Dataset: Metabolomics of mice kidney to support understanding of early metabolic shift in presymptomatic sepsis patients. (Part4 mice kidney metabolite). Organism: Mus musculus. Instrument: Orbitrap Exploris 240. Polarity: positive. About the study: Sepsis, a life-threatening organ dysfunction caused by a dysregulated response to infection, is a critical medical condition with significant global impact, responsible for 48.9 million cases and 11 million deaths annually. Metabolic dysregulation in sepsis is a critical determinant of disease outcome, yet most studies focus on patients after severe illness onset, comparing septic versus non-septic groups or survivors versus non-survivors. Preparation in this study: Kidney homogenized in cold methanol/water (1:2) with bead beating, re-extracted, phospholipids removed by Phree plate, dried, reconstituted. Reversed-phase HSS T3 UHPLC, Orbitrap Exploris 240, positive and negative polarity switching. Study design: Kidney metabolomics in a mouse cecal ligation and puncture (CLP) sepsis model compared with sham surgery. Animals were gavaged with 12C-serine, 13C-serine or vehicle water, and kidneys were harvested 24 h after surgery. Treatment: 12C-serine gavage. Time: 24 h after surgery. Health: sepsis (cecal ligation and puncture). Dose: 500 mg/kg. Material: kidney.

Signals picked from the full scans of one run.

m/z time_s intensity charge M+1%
170.092 82 6.6e5 - -
303.178 82 5.9e5 - -
264.108 82 5.9e5 - -
192.979 82 3.1e5 - -
291.130 83 1.8e6 - -
224.052 83 4.8e5 - -
73.969 83 3.5e5 - -
204.098 83 2.8e5 - -
114.055 83 2.8e5 - -
69.137 83 1.2e6 - -
341.330 83 1.2e6 - -
172.166 83 8.2e5 - -
203.086 83 8.0e5 - -
111.148 83 6.7e5 - -
191.102 83 4.6e5 - -
275.135 83 3.4e5 - -
288.248 83 3.4e5 - -
176.066 83 2.8e5 - -
102.091 84 1.9e6 - -
332.274 84 1.9e6 - -
85.028 84 1.0e6 - -
323.218 84 9.4e5 - -
163.110 84 8.8e5 - -
69.045 85 6.9e5 - -
248.124 85 3.8e5 - -
263.087 85 3.0e5 - -
129.066 85 2.7e5 - -
234.097 85 2.9e5 - -
307.161 85 2.7e5 - -
151.144 86 2.1e6 - -
77.079 86 5.3e5 - -
235.092 86 5.3e5 - -
294.118 86 3.4e5 - -
304.162 87 1.6e6 1 14
233.150 87 2.8e5 - -
117.959 88 1.2e6 - -
204.087 88 1.1e6 1 10
244.079 88 8.6e5 - -
222.097 88 7.2e5 - -
89.964 88 5.7e5 - -
260.053 88 3.3e5 - -
221.113 88 3.2e5 - -
337.161 88 1.9e6 1 16
514.172 88 1.6e6 - -
215.995 88 1.2e6 - -
399.108 88 8.7e5 - -
285.053 88 8.5e5 - -
161.092 88 8.0e5 - -
186.076 88 6.1e5 - -
138.052 88 6.1e5 - -
231.134 88 5.6e5 - -
210.089 88 4.7e5 - -
162.076 88 4.2e5 - -
169.010 89 3.4e5 - -
138.068 89 3.0e5 - -
175.071 89 2.5e5 - -
106.086 90 3.5e5 - -
120.066 90 2.6e5 - -
173.042 90 1.8e6 - -
189.135 90 1.6e6 - -
138.055 90 1.4e6 - -
168.087 90 9.5e5 - -
132.113 90 8.6e5 - -
150.076 90 5.1e5 - -
133.050 90 2.6e5 - -
176.128 91 8.3e5 - -
294.118 91 3.7e5 - -
273.119 92 5.7e5 - -
192.123 92 8.5e5 - -
74.071 92 6.3e5 - -
133.074 93 1.5e6 1 3
117.959 93 1.3e6 - -
232.118 93 7.4e5 - -
162.956 93 4.7e5 - -
245.136 93 4.5e5 - -
430.124 93 4.4e5 - -
218.150 93 4.2e5 - -
232.001 93 3.4e5 - -
167.081 93 2.7e5 - -
252.163 93 2.7e5 - -
100.076 94 1.8e6 - -
219.098 94 1.6e6 - -
144.102 94 1.5e6 - -
130.086 94 1.4e6 1 7
117.102 94 1.1e6 - -
201.087 94 9.4e5 - -
191.103 94 8.1e5 - -
188.128 94 8.1e5 - -
249.108 94 7.0e5 - -
347.229 94 7.0e5 - -
157.061 94 6.7e5 - -
141.066 94 5.8e5 - -
204.123 94 4.8e5 - -
244.166 94 4.2e5 - -
220.118 94 4.1e5 - -
296.134 94 3.7e5 - -
276.192 94 3.5e5 - -
134.027 94 3.5e5 - -
113.071 94 3.4e5 - -
276.119 94 3.3e5 - -
127.050 94 3.1e5 - -
186.112 94 3.0e5 - -
148.060 94 2.8e5 - -
308.134 94 2.6e5 - -
72.081 94 2.6e5 - -
292.103 95 9.5e5 1 11
255.145 95 8.8e5 1 8
260.197 95 6.3e5 1 14
210.061 95 2.9e5 - -
169.097 96 1.2e6 1 7
102.091 96 8.3e5 - -
152.071 96 5.4e5 - -
244.129 96 2.9e5 - -
189.087 96 3.7e5 - -
210.089 96 3.3e5 - -
80.049 96 3.2e5 - -
361.165 97 1.1e6 1 16
521.106 97 4.8e5 - -
252.078 97 2.8e5 - -
277.103 98 6.0e5 1 11
259.093 98 4.9e5 - -
69.045 98 4.4e5 - -
260.124 98 2.7e5 - -
161.092 99 9.3e5 1 8
144.065 99 7.3e5 1 7
175.108 100 2.7e5 - -
217.068 100 7.1e5 1 8
217.118 100 4.2e5 1 11
236.113 101 5.8e5 1 11
163.060 101 4.0e5 - -
188.115 103 7.0e5 2 15
176.092 103 5.6e5 1 7
375.224 103 5.4e5 1 15
248.113 104 2.2e6 1 11
74.096 104 2.0e6 1 5
95.060 104 1.9e6 1 4
189.123 104 5.8e5 1 10
190.144 105 1.1e6 1 9
113.071 105 7.1e5 - -
204.147 105 4.7e5 - -
281.107 106 2.1e6 1 13
255.145 106 5.4e5 1 14
144.048 106 3.3e5 - -
126.103 106 3.1e5 - -
187.108 107 2.1e6 1 8
198.087 107 1.7e6 1 9
176.139 107 1.3e6 1 7
117.066 107 5.6e5 - -
69.045 107 4.6e5 - -
357.250 107 3.4e5 1 19
232.129 108 7.7e5 1 10
179.128 108 3.8e5 2 18
173.092 108 3.7e5 - -
317.193 108 2.7e5 - -
399.145 108 1.8e6 1 17
360.224 108 1.5e6 1 17
278.117 108 6.7e5 - -
229.118 108 5.4e5 1 10
324.059 109 5.6e5 1 18
253.129 110 1.7e6 1 10
255.098 110 1.3e6 1 11
123.055 110 8.8e5 1 7
98.096 110 1.6e6 1 5
218.011 110 8.8e5 - -
289.085 110 7.8e5 1 11
406.163 110 7.8e5 1 18
405.156 110 5.2e5 - -
693.233 110 3.2e5 - -
460.083 110 2.6e5 - -
522.235 110 2.6e5 - -
694.240 110 2.5e5 - -
311.127 111 2.0e6 1 11
278.153 111 1.3e6 1 14
243.134 111 5.8e5 1 14
389.104 111 2.6e5 - -
177.087 112 1.1e6 - -
212.103 112 6.9e5 - -
184.060 112 2.5e5 - -
80.049 112 1.8e6 1 5
104.071 112 5.0e5 - -
267.127 112 3.2e5 - -
287.117 112 2.6e5 - -
222.113 113 1.0e6 1 15
358.113 113 5.9e5 1 14
173.165 113 2.7e5 - -
244.112 114 6.3e5 - -
256.275 114 5.8e5 - -
130.123 114 4.9e5 1 11
245.113 114 4.8e5 1 11
207.098 114 3.6e5 - -
255.145 114 3.0e5 - -
140.143 114 2.9e5 - -
132.958 114 2.6e5 - -
167.091 114 2.6e5 - -
246.156 114 1.1e6 - -
174.087 114 6.0e5 - -
185.128 114 3.3e5 2 22
369.250 114 3.1e5 1 18
74.060 114 2.6e5 - -
114.091 115 1.7e6 1 6
